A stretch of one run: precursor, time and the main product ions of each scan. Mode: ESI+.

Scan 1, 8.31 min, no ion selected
150.100:100 156.100:62 194.000:31 208.000:4

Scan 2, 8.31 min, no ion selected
150.100:100 156.100:64 194.000:29 208.000:4

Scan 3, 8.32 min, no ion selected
150.100:100 156.100:51 194.000:22 208.000:7

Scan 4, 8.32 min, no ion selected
150.100:100 156.100:58 194.000:26 208.000:7

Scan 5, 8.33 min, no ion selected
150.100:100 156.100:66 194.000:26 208.000:11

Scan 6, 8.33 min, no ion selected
150.100:100 156.100:85 208.000:39 194.000:19

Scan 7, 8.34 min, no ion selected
150.100:100 156.100:70 208.000:38 194.000:13

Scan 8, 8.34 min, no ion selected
150.100:100 156.100:56 208.000:42 194.000:12

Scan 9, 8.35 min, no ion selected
150.100:100 156.100:58 208.000:50 194.000:13

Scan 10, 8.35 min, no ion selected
150.100:100 156.100:60 208.000:55 194.000:13

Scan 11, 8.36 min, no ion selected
150.100:100 156.100:56 208.000:56 194.000:12

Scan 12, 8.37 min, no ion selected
150.100:100 208.000:58 156.100:55 194.000:10

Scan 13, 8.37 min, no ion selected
150.100:100 208.000:64 156.100:64 194.000:10

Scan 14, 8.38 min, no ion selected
150.100:100 208.000:79 156.100:70 194.000:13

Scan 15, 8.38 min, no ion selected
150.100:100 156.100:70 208.000:59 194.000:13

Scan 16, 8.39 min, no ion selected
150.100:100 156.100:81 208.000:39 194.000:15

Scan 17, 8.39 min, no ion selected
150.100:100 156.100:45 208.000:37 194.000:13

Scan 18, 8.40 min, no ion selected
150.100:100 156.100:45 208.000:38 194.000:12

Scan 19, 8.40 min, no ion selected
150.100:100 156.100:59 208.000:24 194.000:10

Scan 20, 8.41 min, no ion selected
150.100:100 156.100:71 208.000:32 194.000:18

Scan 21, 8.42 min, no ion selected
150.100:100 156.100:58 194.000:14 208.000:13

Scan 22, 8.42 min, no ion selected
150.100:100 156.100:59 194.000:22 208.000:19

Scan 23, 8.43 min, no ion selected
150.100:100 156.100:50 194.000:21 208.000:21

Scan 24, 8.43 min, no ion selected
150.100:100 156.100:79 194.000:27 208.000:20

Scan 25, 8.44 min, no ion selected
150.100:100 156.100:75 194.000:20 208.000:18

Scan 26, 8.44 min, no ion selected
150.100:100 156.100:48 208.000:22 194.000:10

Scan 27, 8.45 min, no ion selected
150.100:100 156.100:58 194.000:27 208.000:22

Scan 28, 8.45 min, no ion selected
150.100:100 156.100:65 208.000:19 194.000:14

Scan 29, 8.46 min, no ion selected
150.100:100 156.100:83 194.000:17 208.000:10

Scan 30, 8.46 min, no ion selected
150.100:100 156.100:38 194.000:12 208.000:9

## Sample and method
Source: Mus musculus
Acquired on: Waters Xevo-TQ-S
Method: ion-pair reversed phase LC-MS/MS, Xevo TQ-S
Material: Liver
Dose: 1.0 microgram per kilogram
Treatment: TCDD
Time: 28 days
Sample: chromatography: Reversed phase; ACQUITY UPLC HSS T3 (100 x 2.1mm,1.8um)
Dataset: Prj171 Mm TCDD RDDR-28D Male
